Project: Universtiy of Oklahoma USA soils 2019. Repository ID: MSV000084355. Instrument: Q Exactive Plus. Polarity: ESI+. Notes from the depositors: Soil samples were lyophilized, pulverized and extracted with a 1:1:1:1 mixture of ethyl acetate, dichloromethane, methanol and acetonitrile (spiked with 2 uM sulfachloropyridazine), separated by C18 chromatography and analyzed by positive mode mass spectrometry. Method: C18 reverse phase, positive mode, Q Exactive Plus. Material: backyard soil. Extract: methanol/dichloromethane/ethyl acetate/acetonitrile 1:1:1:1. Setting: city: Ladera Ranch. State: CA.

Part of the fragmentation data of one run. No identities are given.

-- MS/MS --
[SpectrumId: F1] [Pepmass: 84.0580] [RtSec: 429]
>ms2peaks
- (56.0502 | 83)
- (84.0560 | 100)

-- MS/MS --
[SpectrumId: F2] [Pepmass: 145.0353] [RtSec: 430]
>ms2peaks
- (60.9871 | 3)
- (62.9297 | 41)
- (78.9977 | 7)
- (84.9602 | 3)
- (97.0079 | 15)
- (103.9558 | 12)
- (121.9662 | 96)
- (122.0193 | 100)
- (140.0292 | 3)
- (145.0352 | 28)

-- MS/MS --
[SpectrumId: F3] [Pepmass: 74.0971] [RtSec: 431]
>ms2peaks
- (56.0502 | 12)
- (57.0342 | 6)
- (57.0707 | 1)
- (74.0969 | 100)

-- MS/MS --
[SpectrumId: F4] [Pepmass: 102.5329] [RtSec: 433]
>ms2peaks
- (56.9655 | 100)
- (61.9450 | 2)
- (70.0131 | 10)
- (79.0184 | 42)
- (88.0236 | 18)

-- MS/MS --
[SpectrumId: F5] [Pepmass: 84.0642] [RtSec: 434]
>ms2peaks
- (56.0502 | 100)
- (70.0262 | 18)

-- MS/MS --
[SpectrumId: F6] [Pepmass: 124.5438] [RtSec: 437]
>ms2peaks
- (83.0608 | 100)
- (84.0447 | 15)
- (84.0559 | 23)
- (107.0605 | 35)

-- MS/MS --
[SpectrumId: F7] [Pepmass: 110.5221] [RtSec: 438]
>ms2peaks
- (56.9654 | 7)
- (72.9375 | 7)
- (77.9992 | 14)
- (87.0044 | 100)
- (88.0046 | 26)
- (88.0236 | 5)
- (90.9480 | 5)
- (96.0096 | 12)
- (97.0097 | 13)
- (99.0139 | 6)

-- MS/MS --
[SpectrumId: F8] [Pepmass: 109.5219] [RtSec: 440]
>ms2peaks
- (67.0548 | 2)
- (69.0453 | 4)
- (69.8990 | 2)
- (72.9375 | 4)
- (77.9992 | 12)
- (86.0068 | 5)
- (87.0044 | 100)
- (90.9480 | 4)
- (96.0096 | 13)
- (98.0139 | 4)

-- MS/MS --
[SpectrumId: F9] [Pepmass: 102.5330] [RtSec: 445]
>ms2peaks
- (56.9655 | 100)
- (70.0131 | 11)
- (75.8787 | 2)
- (79.0183 | 35)
- (87.0702 | 2)
- (88.0238 | 15)

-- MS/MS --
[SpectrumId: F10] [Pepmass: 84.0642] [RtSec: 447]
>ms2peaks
- (56.0502 | 100)

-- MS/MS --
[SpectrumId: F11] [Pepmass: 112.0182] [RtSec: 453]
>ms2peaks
- (56.9654 | 7)
- (59.9308 | 4)
- (69.8973 | 29)
- (77.0134 | 20)
- (88.0042 | 5)
- (89.0023 | 100)
- (95.0241 | 6)
- (98.0076 | 58)
- (100.0115 | 4)
- (112.0182 | 18)

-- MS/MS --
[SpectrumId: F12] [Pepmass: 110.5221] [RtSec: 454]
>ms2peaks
- (56.9654 | 6)
- (69.0453 | 6)
- (72.9375 | 6)
- (77.9992 | 11)
- (87.0044 | 100)
- (88.0046 | 28)
- (88.0234 | 6)
- (96.0095 | 10)
- (97.0098 | 13)
- (99.0137 | 7)

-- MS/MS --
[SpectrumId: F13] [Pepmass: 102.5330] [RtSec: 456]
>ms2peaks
- (56.9655 | 100)
- (70.0130 | 11)
- (75.0799 | 2)
- (79.0183 | 38)
- (87.0380 | 2)
- (88.0235 | 20)

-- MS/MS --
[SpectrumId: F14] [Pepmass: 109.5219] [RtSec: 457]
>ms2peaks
- (67.0547 | 3)
- (69.0453 | 4)
- (72.9376 | 4)
- (77.9992 | 14)
- (86.0068 | 4)
- (87.0044 | 100)
- (90.9479 | 4)
- (96.0095 | 11)
- (98.0137 | 4)
- (99.0139 | 2)

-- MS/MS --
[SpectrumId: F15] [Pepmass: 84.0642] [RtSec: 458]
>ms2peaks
- (55.0548 | 5)
- (56.0502 | 100)
- (67.0546 | 5)

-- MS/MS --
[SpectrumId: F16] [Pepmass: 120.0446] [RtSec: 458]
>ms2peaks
- (74.0606 | 11)
- (102.0916 | 100)
- (103.0545 | 10)
- (120.0450 | 11)

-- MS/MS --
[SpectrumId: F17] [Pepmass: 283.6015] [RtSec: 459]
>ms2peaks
- (56.9655 | 14)
- (194.0224 | 49)
- (203.0361 | 13)
- (212.0409 | 49)
- (221.0461 | 100)
- (235.0565 | 14)
- (244.0620 | 20)
- (249.0774 | 25)
- (263.0879 | 16)
- (272.0931 | 21)

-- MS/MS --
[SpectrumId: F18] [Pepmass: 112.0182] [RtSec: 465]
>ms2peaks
- (56.9654 | 3)
- (70.0658 | 3)
- (77.0131 | 5)
- (79.9972 | 5)
- (88.0043 | 4)
- (89.0023 | 100)
- (94.0652 | 3)
- (95.0241 | 4)
- (98.0075 | 67)
- (112.0181 | 28)

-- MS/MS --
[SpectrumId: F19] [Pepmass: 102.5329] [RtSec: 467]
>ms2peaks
- (56.9655 | 100)
- (60.0450 | 2)
- (70.0131 | 14)
- (79.0183 | 46)
- (88.0234 | 13)

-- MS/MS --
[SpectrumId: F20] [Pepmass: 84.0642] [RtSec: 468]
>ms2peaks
- (56.0502 | 100)
- (71.8958 | 5)

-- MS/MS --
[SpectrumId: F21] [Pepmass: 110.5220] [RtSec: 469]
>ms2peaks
- (56.9654 | 4)
- (69.0454 | 7)
- (70.0658 | 4)
- (72.9376 | 6)
- (77.9992 | 14)
- (87.0044 | 100)
- (88.0046 | 64)
- (96.0096 | 11)
- (97.0098 | 33)
- (99.0138 | 9)

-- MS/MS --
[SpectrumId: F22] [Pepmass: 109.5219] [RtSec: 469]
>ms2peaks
- (67.0549 | 3)
- (69.0453 | 5)
- (72.9376 | 4)
- (74.9982 | 2)
- (77.9992 | 12)
- (86.0069 | 3)
- (87.0044 | 100)
- (90.9481 | 3)
- (96.0096 | 14)
- (98.0138 | 6)

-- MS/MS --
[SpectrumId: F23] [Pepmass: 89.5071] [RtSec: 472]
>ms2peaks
- (61.0291 | 9)
- (70.0659 | 8)
- (72.0450 | 25)
- (72.0813 | 100)

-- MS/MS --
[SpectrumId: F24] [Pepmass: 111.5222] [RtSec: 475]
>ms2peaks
- (73.0471 | 4)
- (88.0046 | 100)
- (89.0022 | 49)
- (97.0097 | 37)
- (98.0076 | 26)
- (100.0124 | 4)

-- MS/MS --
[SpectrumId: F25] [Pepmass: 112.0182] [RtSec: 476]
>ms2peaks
- (56.9655 | 2)
- (77.0133 | 3)
- (79.9974 | 2)
- (84.0811 | 3)
- (88.0047 | 7)
- (89.0023 | 100)
- (95.0243 | 2)
- (98.0075 | 60)
- (101.0117 | 4)
- (112.0180 | 33)

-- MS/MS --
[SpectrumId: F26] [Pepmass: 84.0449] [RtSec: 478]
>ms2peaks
- (56.0501 | 22)
- (84.0448 | 100)

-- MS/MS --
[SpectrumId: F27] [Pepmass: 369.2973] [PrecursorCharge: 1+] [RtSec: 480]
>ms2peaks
- (71.0784 | 3)
- (107.0861 | 2)
- (164.8229 | 2)
- (348.6961 | 2)
- (369.2982 | 100)

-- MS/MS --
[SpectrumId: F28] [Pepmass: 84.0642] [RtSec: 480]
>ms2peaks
- (56.0502 | 100)
- (73.0465 | 4)

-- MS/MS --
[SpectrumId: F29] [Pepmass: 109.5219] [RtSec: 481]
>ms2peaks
- (67.0548 | 4)
- (69.0453 | 7)
- (72.9376 | 4)
- (74.9980 | 2)
- (77.9992 | 14)
- (86.0068 | 3)
- (87.0044 | 100)
- (90.9482 | 3)
- (96.0096 | 11)
- (98.0139 | 12)

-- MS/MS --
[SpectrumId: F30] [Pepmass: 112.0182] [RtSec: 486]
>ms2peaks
- (70.0656 | 2)
- (77.0130 | 2)
- (79.9973 | 5)
- (88.0047 | 7)
- (89.0023 | 100)
- (97.0097 | 2)
- (98.0075 | 62)
- (100.0145 | 6)
- (101.0109 | 3)
- (112.0181 | 24)

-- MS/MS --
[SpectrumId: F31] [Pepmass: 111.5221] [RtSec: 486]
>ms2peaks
- (61.0774 | 2)
- (70.0656 | 5)
- (88.0046 | 100)
- (89.0023 | 44)
- (97.0098 | 48)
- (98.0076 | 36)

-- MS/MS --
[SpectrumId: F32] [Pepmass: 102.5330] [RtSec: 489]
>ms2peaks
- (56.9655 | 100)
- (70.0132 | 14)
- (79.0182 | 52)
- (88.0234 | 20)

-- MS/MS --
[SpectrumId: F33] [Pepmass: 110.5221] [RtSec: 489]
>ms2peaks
- (69.0453 | 11)
- (72.9376 | 5)
- (77.9991 | 9)
- (78.9994 | 6)
- (87.0044 | 80)
- (88.0046 | 100)
- (93.0451 | 4)
- (96.0097 | 7)
- (97.0098 | 61)
- (99.0141 | 5)

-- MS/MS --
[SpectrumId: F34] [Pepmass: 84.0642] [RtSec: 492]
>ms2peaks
- (56.0502 | 100)
- (67.0549 | 5)
- (73.8807 | 4)

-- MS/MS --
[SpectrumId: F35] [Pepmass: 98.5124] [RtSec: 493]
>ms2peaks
- (56.9654 | 100)
- (57.0453 | 96)
- (70.0657 | 20)
- (81.0705 | 21)

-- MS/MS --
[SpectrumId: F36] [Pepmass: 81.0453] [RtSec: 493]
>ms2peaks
- (54.0346 | 87)
- (79.0547 | 40)
- (81.0453 | 100)

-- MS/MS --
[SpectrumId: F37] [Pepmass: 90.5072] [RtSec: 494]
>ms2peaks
- (69.8460 | 17)
- (69.8501 | 20)
- (72.0814 | 100)
- (75.3654 | 5)

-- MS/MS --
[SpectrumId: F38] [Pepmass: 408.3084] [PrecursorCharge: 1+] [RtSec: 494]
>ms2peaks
- (69.8851 | 28)
- (81.0189 | 100)
- (94.0266 | 37)
- (164.1041 | 7)
- (178.1197 | 8)
- (206.1511 | 8)
- (221.1744 | 21)
- (236.1609 | 20)
- (250.1773 | 85)
- (266.1714 | 31)

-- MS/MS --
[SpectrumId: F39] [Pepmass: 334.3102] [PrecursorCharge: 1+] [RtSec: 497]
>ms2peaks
- (67.0549 | 69)
- (81.0704 | 100)
- (83.0860 | 18)
- (93.0703 | 20)
- (95.0859 | 86)
- (109.1014 | 53)
- (121.1013 | 21)
- (123.1167 | 25)
- (317.2825 | 55)
- (334.3088 | 54)

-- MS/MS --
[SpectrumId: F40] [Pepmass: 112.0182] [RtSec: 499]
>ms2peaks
- (59.9310 | 2)
- (70.0658 | 2)
- (79.9973 | 5)
- (88.0046 | 10)
- (89.0023 | 100)
- (97.0101 | 2)
- (98.0076 | 66)
- (100.0128 | 5)
- (101.0112 | 3)
- (112.0182 | 33)

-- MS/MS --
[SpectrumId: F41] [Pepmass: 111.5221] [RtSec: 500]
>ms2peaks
- (57.9355 | 3)
- (70.0404 | 2)
- (70.0658 | 7)
- (78.9995 | 9)
- (88.0046 | 100)
- (89.0023 | 52)
- (97.0098 | 56)
- (98.0075 | 36)
- (100.0116 | 2)
- (106.0156 | 2)

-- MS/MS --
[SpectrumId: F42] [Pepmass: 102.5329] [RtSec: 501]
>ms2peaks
- (56.9655 | 100)
- (59.0610 | 3)
- (60.0451 | 3)
- (70.0129 | 15)
- (74.0970 | 3)
- (79.0183 | 32)
- (88.0237 | 18)

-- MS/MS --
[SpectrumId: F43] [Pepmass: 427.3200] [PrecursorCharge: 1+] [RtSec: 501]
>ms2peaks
- (55.0549 | 5)
- (57.0706 | 16)
- (69.0704 | 72)
- (81.0702 | 22)
- (83.0861 | 16)
- (107.0858 | 9)
- (167.0339 | 8)
- (173.0963 | 9)
- (191.1066 | 9)
- (427.3173 | 100)

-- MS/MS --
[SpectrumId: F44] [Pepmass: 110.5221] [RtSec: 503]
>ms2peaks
- (69.0453 | 10)
- (70.0656 | 4)
- (77.9992 | 7)
- (78.9992 | 5)
- (87.0044 | 45)
- (88.0046 | 100)
- (93.0449 | 3)
- (96.0097 | 6)
- (97.0098 | 58)
- (106.0151 | 3)

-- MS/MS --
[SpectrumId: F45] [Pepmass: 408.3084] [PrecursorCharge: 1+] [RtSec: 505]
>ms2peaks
- (81.0190 | 100)
- (94.0268 | 43)
- (178.1195 | 10)
- (192.1346 | 9)
- (206.1514 | 24)
- (221.1752 | 29)
- (236.1622 | 28)
- (248.1619 | 10)
- (250.1770 | 87)
- (266.1715 | 25)

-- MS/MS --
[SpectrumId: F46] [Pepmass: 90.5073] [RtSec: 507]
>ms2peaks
- (71.0763 | 8)
- (72.0813 | 100)

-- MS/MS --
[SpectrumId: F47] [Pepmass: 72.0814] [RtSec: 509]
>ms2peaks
- (55.0185 | 5)
- (55.0549 | 38)
- (56.0499 | 1)
- (57.0579 | 9)
- (57.9573 | 1)
- (72.0813 | 100)

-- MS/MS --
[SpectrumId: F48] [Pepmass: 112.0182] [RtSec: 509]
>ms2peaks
- (59.9308 | 2)
- (79.9970 | 4)
- (88.0046 | 5)
- (89.0023 | 100)
- (97.0097 | 4)
- (98.0076 | 59)
- (100.0111 | 6)
- (101.0117 | 7)
- (107.0127 | 4)
- (112.0181 | 29)

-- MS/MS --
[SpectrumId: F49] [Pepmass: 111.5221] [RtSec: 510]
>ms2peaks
- (57.9355 | 1)
- (70.0657 | 8)
- (78.9995 | 4)
- (79.9970 | 1)
- (88.0046 | 100)
- (89.0023 | 47)
- (97.0098 | 59)
- (98.0075 | 28)
- (100.0139 | 6)
- (109.0195 | 2)

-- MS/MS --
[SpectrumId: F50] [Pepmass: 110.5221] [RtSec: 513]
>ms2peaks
- (57.9354 | 3)
- (69.0453 | 7)
- (70.0656 | 4)
- (77.9993 | 4)
- (78.9992 | 7)
- (83.0608 | 3)
- (87.0044 | 28)
- (88.0046 | 100)
- (96.0097 | 4)
- (97.0098 | 60)

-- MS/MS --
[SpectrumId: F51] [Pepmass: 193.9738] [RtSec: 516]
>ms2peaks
- (58.0657 | 28)
- (85.8829 | 1)
- (107.0492 | 19)
- (135.0439 | 100)
- (176.0703 | 6)
- (193.9753 | 1)

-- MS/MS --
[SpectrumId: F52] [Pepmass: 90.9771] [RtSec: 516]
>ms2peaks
- (52.0773 | 18)
- (57.2290 | 24)
- (59.3282 | 20)
- (65.0391 | 35)
- (69.8480 | 100)
- (69.8522 | 78)

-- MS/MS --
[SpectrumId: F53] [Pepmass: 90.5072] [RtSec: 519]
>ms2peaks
- (54.7451 | 3)
- (70.1090 | 26)
- (72.0813 | 100)

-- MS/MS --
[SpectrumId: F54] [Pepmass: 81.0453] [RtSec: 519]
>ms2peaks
- (54.0346 | 77)
- (65.0714 | 6)
- (79.0547 | 28)
- (81.0452 | 100)

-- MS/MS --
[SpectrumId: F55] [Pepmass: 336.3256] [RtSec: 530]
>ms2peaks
- (55.0550 | 58)
- (67.0548 | 58)
- (69.0704 | 92)
- (81.0704 | 99)
- (83.0859 | 70)
- (95.0859 | 86)
- (97.1015 | 46)
- (109.1013 | 45)
- (319.2990 | 100)
- (336.3242 | 65)

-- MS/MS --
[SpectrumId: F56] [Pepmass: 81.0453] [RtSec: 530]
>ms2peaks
- (53.0394 | 5)
- (54.0346 | 100)
- (79.0548 | 23)
- (81.0452 | 77)

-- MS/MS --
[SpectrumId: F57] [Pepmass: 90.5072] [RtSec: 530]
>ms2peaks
- (65.0392 | 4)
- (65.9988 | 4)
- (70.0656 | 5)
- (72.0813 | 100)

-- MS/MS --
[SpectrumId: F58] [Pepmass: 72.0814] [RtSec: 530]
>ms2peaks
- (53.0393 | 1)
- (54.0346 | 1)
- (55.0186 | 5)
- (55.0550 | 43)
- (56.0502 | 1)
- (57.0580 | 12)
- (69.7528 | 2)
- (69.7568 | 8)
- (72.0813 | 100)

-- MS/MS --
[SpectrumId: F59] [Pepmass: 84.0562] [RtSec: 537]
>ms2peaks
- (56.0502 | 59)
- (57.0536 | 41)
- (67.0295 | 2)
- (67.0549 | 2)
- (84.0560 | 100)

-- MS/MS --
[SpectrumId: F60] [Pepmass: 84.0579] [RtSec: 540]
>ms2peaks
- (56.0502 | 54)
- (57.0536 | 39)
- (67.0548 | 2)
- (84.0560 | 100)

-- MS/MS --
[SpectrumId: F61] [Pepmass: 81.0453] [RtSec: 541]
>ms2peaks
- (54.0346 | 100)
- (79.0548 | 12)
- (81.0452 | 74)

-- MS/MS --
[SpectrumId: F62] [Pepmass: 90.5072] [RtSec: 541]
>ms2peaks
- (70.0658 | 5)
- (72.0813 | 100)

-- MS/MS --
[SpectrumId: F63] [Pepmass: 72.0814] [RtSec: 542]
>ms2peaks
- (53.0393 | 1)
- (55.0185 | 3)
- (55.0550 | 39)
- (56.0501 | 1)
- (57.0581 | 11)
- (69.5272 | 10)
- (72.0813 | 100)

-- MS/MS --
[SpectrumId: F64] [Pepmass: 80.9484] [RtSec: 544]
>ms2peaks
- (53.9982 | 3)
- (54.0345 | 100)
- (63.0075 | 2)
- (79.0547 | 11)
- (80.9483 | 12)

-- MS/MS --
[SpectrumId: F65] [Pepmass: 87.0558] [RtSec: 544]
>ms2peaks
- (59.0610 | 13)
- (70.0657 | 100)
- (87.0555 | 29)

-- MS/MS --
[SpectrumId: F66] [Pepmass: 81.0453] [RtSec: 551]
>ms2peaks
- (53.9984 | 2)
- (54.0346 | 100)
- (79.0546 | 9)
- (81.0452 | 60)

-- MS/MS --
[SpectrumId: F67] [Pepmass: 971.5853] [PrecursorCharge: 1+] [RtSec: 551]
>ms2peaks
- (203.1428 | 11)
- (219.1740 | 37)
- (301.1768 | 23)
- (369.2031 | 37)
- (677.3867 | 14)
- (694.3680 | 9)
- (733.4268 | 11)
- (897.5087 | 10)
- (938.5864 | 100)
- (971.5832 | 83)

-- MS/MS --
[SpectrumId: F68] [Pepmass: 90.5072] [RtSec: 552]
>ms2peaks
- (70.0656 | 5)
- (71.8962 | 9)
- (72.0450 | 9)
- (72.0813 | 100)

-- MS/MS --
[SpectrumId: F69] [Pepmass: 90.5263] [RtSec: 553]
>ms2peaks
- (58.0364 | 5)
- (58.0738 | 5)
- (70.0656 | 9)
- (72.0813 | 100)

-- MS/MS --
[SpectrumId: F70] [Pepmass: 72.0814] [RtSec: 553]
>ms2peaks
- (53.0392 | 1)
- (55.0185 | 3)
- (55.0549 | 43)
- (56.0502 | 3)
- (57.0580 | 11)
- (72.0813 | 100)

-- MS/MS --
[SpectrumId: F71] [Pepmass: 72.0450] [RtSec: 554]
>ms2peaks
- (53.0393 | 6)
- (55.0186 | 7)
- (55.0549 | 100)
- (56.0501 | 8)
- (57.0579 | 33)
- (69.9156 | 11)
- (72.0449 | 35)

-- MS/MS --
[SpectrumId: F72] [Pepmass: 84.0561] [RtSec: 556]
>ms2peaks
- (56.0502 | 54)
- (57.0535 | 100)
- (67.0298 | 1)
- (70.9477 | 3)
- (84.0561 | 57)

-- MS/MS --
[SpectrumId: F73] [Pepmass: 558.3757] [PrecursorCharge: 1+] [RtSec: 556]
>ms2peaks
- (55.0110 | 2)
- (92.1051 | 2)
- (274.1034 | 4)
- (309.9052 | 2)
- (365.2781 | 2)
- (386.2292 | 3)
- (491.2562 | 2)
- (492.5078 | 3)
- (558.3740 | 100)

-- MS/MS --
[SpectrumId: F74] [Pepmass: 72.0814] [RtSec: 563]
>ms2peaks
- (53.0393 | 2)
- (54.0345 | 1)
- (55.0185 | 3)
- (55.0549 | 40)
- (56.0502 | 2)
- (57.0580 | 10)
- (72.0813 | 100)

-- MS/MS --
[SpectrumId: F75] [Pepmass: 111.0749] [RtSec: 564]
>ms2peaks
- (68.0500 | 4)
- (70.0405 | 3)
- (70.0656 | 26)
- (78.9995 | 5)
- (84.0811 | 3)
- (88.0046 | 100)
- (97.0098 | 58)
- (98.9614 | 2)
- (100.0138 | 3)
- (111.0748 | 15)

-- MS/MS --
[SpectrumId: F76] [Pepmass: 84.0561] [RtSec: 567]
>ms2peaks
- (56.0502 | 58)
- (57.0535 | 100)
- (67.0547 | 1)
- (84.0562 | 51)

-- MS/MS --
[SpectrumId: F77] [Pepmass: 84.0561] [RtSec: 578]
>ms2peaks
- (56.0502 | 55)
- (57.0535 | 100)
- (67.0297 | 2)
- (67.0548 | 2)
- (84.0563 | 48)

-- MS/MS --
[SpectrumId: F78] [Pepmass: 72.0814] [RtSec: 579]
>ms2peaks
- (53.0393 | 2)
- (54.0345 | 2)
- (55.0185 | 2)
- (55.0549 | 35)
- (56.0501 | 2)
- (57.0580 | 10)
- (72.0813 | 100)

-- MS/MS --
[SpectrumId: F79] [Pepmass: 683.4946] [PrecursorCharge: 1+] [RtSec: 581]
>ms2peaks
- (71.0642 | 7)
- (188.1432 | 4)
- (216.1376 | 4)
- (290.1372 | 3)
- (308.1488 | 35)
- (335.2178 | 17)
- (391.2811 | 4)
- (407.2388 | 22)
- (519.3650 | 98)
- (683.4944 | 100)

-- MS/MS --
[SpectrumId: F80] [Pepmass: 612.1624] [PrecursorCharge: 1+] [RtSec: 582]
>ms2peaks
- (73.0474 | 18)
- (91.0577 | 40)
- (223.0634 | 41)
- (225.0424 | 85)
- (266.9981 | 17)
- (283.0297 | 20)
- (285.0089 | 24)
- (297.0817 | 24)
- (299.0609 | 100)
- (355.0690 | 60)

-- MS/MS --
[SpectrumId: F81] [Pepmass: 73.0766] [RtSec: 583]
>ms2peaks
- (52.2287 | 1)
- (55.0550 | 1)
- (56.0502 | 68)
- (56.0582 | 13)
- (63.5001 | 1)
- (70.7953 | 1)
- (71.5160 | 3)
- (73.0765 | 100)

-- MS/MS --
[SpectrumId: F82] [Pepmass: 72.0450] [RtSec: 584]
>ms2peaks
- (53.0393 | 4)
- (54.0345 | 4)
- (55.0186 | 8)
- (55.0549 | 100)
- (56.0501 | 6)
- (57.0580 | 35)
- (70.0656 | 3)
- (72.0449 | 43)

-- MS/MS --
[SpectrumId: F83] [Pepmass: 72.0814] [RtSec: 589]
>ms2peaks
- (53.0392 | 2)
- (54.0345 | 1)
- (55.0185 | 2)
- (55.0549 | 32)
- (56.0501 | 2)
- (57.0580 | 10)
- (70.0657 | 1)
- (72.0813 | 100)

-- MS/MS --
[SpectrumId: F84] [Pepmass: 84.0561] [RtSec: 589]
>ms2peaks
- (56.0502 | 56)
- (57.0535 | 100)
- (67.0297 | 3)
- (67.0547 | 3)
- (84.0563 | 53)

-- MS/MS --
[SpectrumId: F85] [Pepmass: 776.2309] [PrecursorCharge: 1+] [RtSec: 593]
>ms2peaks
- (73.0472 | 39)
- (91.0578 | 100)
- (114.0733 | 32)
- (225.0422 | 41)
- (285.0086 | 36)
- (299.0615 | 66)
- (355.0689 | 72)
- (359.0273 | 35)
- (371.0999 | 35)
- (429.0893 | 25)

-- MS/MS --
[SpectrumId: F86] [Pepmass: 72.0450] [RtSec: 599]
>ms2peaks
- (53.0394 | 4)
- (54.0346 | 5)
- (55.0186 | 10)
- (55.0549 | 100)
- (56.0501 | 8)
- (57.0580 | 38)
- (70.0656 | 5)
- (72.0449 | 49)

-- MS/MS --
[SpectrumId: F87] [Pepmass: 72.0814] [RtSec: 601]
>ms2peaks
- (53.0393 | 1)
- (54.0346 | 1)
- (55.0185 | 3)
- (55.0549 | 29)
- (56.0502 | 2)
- (57.0580 | 10)
- (70.0657 | 1)
- (72.0813 | 100)

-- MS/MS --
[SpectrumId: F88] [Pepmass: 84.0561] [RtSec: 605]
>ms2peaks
- (56.0502 | 59)
- (57.0535 | 100)
- (67.0297 | 4)
- (67.0548 | 4)
- (69.0579 | 2)
- (84.0563 | 60)

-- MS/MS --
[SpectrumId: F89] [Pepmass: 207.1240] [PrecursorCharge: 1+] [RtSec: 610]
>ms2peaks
- (73.0653 | 36)
- (83.0607 | 46)
- (95.0608 | 22)
- (115.9641 | 33)
- (124.0871 | 41)
- (137.0821 | 27)
- (148.0868 | 49)
- (165.1132 | 100)
- (166.0974 | 29)
- (207.1225 | 58)

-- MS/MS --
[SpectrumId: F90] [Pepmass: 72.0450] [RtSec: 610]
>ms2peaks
- (53.0392 | 4)
- (54.0345 | 3)
- (55.0185 | 11)
- (55.0549 | 100)
- (56.0502 | 7)
- (57.0580 | 37)
- (70.0658 | 4)
- (72.0449 | 44)

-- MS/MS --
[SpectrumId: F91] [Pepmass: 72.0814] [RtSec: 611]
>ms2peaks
- (53.0393 | 1)
- (54.0345 | 1)
- (55.0185 | 3)
- (55.0549 | 27)
- (56.0502 | 2)
- (57.0580 | 11)
- (70.0657 | 1)
- (72.0813 | 100)

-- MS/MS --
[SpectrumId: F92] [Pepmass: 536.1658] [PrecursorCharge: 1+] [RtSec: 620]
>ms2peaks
- (73.0474 | 15)
- (91.0577 | 32)
- (149.0446 | 18)
- (167.0551 | 34)
- (266.9983 | 12)
- (281.0494 | 13)
- (283.0311 | 14)
- (299.0609 | 100)
- (344.9756 | 18)
- (415.0362 | 20)

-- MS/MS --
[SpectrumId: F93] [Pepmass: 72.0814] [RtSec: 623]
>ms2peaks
- (53.0393 | 1)
- (54.0346 | 1)
- (55.0185 | 4)
- (55.0549 | 30)
- (56.0501 | 2)
- (57.0580 | 11)
- (70.0656 | 1)
- (72.0813 | 100)

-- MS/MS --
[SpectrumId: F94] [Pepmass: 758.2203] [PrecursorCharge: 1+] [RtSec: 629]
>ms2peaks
- (73.0473 | 44)
- (91.0577 | 86)
- (114.0733 | 32)
- (149.0445 | 27)
- (167.0552 | 49)
- (225.0425 | 35)
- (239.0943 | 23)
- (299.0605 | 100)
- (359.0266 | 31)
- (429.0872 | 26)

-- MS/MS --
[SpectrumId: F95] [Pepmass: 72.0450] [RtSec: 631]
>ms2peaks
- (53.0393 | 4)
- (54.0345 | 3)
- (55.0185 | 16)
- (55.0549 | 100)
- (56.0501 | 8)
- (57.0580 | 39)
- (70.0658 | 5)
- (72.0449 | 43)

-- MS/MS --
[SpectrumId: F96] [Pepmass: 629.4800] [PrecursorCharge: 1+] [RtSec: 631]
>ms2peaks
- (57.0705 | 34)
- (170.0366 | 5)
- (226.0996 | 5)
- (250.0623 | 66)
- (306.1252 | 63)
- (362.1868 | 68)
- (418.2498 | 82)
- (474.3131 | 100)
- (530.3749 | 60)
- (586.4371 | 94)

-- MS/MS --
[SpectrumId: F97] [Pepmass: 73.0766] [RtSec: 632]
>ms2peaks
- (55.0548 | 1)
- (56.0218 | 1)
- (56.0502 | 58)
- (56.0582 | 7)
- (58.0613 | 2)
- (71.2974 | 1)
- (73.0765 | 100)

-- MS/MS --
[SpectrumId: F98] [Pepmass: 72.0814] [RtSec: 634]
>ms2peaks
- (53.0393 | 1)
- (54.0345 | 1)
- (55.0185 | 4)
- (55.0549 | 28)
- (56.0501 | 1)
- (57.0580 | 11)
- (70.0656 | 2)
- (72.0813 | 100)

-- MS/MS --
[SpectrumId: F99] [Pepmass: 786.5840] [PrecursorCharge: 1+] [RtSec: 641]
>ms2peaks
- (59.0498 | 4)
- (376.1353 | 2)
- (432.2001 | 11)
- (450.2088 | 19)
- (488.2620 | 8)
- (544.3248 | 8)
- (562.3329 | 30)
- (600.3828 | 2)
- (674.4559 | 15)
- (786.5822 | 100)

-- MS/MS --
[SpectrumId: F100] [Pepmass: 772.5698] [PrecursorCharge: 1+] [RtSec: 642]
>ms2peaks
- (96.8780 | 4)
- (106.9449 | 4)
- (207.1365 | 7)
- (252.3046 | 4)
- (279.1560 | 8)
- (335.2180 | 80)
- (344.3704 | 5)
- (391.2815 | 74)
- (519.3672 | 23)
- (772.5686 | 100)

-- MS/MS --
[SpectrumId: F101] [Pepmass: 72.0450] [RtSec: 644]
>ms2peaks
- (53.0393 | 4)
- (54.0346 | 3)
- (55.0186 | 15)
- (55.0549 | 100)
- (56.0502 | 7)
- (57.0580 | 38)
- (70.0656 | 4)
- (72.0449 | 39)

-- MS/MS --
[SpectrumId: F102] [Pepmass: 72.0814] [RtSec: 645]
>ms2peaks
- (53.0393 | 1)
- (54.0345 | 1)
- (55.0186 | 5)
- (55.0549 | 29)
- (56.0501 | 2)
- (57.0580 | 11)
- (70.0657 | 1)
- (72.0813 | 100)

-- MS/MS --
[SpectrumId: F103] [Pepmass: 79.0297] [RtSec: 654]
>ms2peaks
- (52.0189 | 100)
- (53.0028 | 2)
- (63.9983 | 2)
- (66.0346 | 2)
- (79.0296 | 14)

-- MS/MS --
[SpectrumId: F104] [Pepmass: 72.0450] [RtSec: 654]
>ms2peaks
- (53.0392 | 5)
- (54.0347 | 3)
- (55.0185 | 18)
- (55.0549 | 100)
- (56.0502 | 8)
- (57.0580 | 42)
- (70.0656 | 4)
- (72.0449 | 36)

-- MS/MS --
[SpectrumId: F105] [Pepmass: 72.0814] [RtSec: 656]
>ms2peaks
- (53.0393 | 1)
- (54.0346 | 1)
- (55.0186 | 6)
- (55.0549 | 29)
- (56.0502 | 2)
- (57.0580 | 11)
- (70.0657 | 1)
- (72.0813 | 100)

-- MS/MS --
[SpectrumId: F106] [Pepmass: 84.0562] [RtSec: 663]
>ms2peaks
- (56.0502 | 59)
- (57.0536 | 100)
- (67.0297 | 6)
- (67.0548 | 5)
- (84.0563 | 82)

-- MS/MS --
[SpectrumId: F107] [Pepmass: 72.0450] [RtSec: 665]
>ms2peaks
- (53.0394 | 3)
- (54.0345 | 3)
- (55.0186 | 22)
- (55.0549 | 100)
- (56.0502 | 7)
- (57.0580 | 38)
- (70.0657 | 4)
- (72.0449 | 39)

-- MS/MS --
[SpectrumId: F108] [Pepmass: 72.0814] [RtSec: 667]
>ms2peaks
- (53.0394 | 1)
- (54.0346 | 1)
- (55.0186 | 5)
- (55.0550 | 29)
- (56.0501 | 2)
- (57.0580 | 12)
- (70.0657 | 1)
- (72.0813 | 100)

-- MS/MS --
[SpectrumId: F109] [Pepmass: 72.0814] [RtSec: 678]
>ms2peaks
- (53.0393 | 1)
- (54.0346 | 1)
- (55.0186 | 6)
- (55.0550 | 29)
- (56.0502 | 2)
- (57.0580 | 12)
- (70.0658 | 1)
- (72.0813 | 100)

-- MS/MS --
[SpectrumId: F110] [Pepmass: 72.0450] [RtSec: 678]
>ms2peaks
- (53.0393 | 4)
- (54.0346 | 3)
- (55.0186 | 19)
- (55.0550 | 100)
- (56.0502 | 8)
- (57.0580 | 37)
- (70.0656 | 4)
- (72.0449 | 36)

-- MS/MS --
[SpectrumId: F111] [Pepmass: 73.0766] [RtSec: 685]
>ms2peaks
- (55.0548 | 1)
- (56.0502 | 78)
- (58.0613 | 2)
- (73.0765 | 100)

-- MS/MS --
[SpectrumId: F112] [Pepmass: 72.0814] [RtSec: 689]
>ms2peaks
- (53.0394 | 1)
- (54.0346 | 1)
- (55.0186 | 6)
- (55.0550 | 30)
- (56.0502 | 2)
- (57.0580 | 12)
- (70.0656 | 1)
- (72.0813 | 100)

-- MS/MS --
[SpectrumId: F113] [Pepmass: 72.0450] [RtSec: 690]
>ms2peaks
- (53.0392 | 4)
- (54.0345 | 2)
- (55.0186 | 22)
- (55.0549 | 100)
- (56.0502 | 7)
- (57.0580 | 40)
- (70.0656 | 5)
- (72.0449 | 32)

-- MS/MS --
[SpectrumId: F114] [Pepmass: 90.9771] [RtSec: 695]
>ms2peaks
- (65.0392 | 100)
- (73.0486 | 55)
- (73.0846 | 71)

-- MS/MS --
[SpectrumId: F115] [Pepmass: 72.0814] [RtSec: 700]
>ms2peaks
- (53.0393 | 1)
- (54.0345 | 1)
- (55.0186 | 7)
- (55.0550 | 30)
- (56.0502 | 2)
- (57.0580 | 11)
- (70.0656 | 2)
- (72.0813 | 100)

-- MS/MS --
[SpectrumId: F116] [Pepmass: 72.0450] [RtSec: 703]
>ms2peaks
- (53.0393 | 3)
- (54.0345 | 2)
- (55.0186 | 26)
- (55.0549 | 100)
- (56.0502 | 8)
- (57.0580 | 40)
- (70.0657 | 5)
- (72.0449 | 32)

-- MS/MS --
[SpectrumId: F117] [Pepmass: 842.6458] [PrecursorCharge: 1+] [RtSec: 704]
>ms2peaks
- (82.0952 | 3)
- (394.1484 | 6)
- (488.2620 | 13)
- (506.2725 | 20)
- (600.3898 | 5)
- (618.3929 | 24)
- (648.6124 | 3)
- (706.6202 | 4)
- (730.5153 | 9)
- (842.6445 | 100)

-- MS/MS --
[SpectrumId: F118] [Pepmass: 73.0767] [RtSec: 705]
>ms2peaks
- (55.0548 | 1)
- (56.0219 | 1)
- (56.0502 | 77)
- (58.0613 | 2)
- (73.0765 | 100)
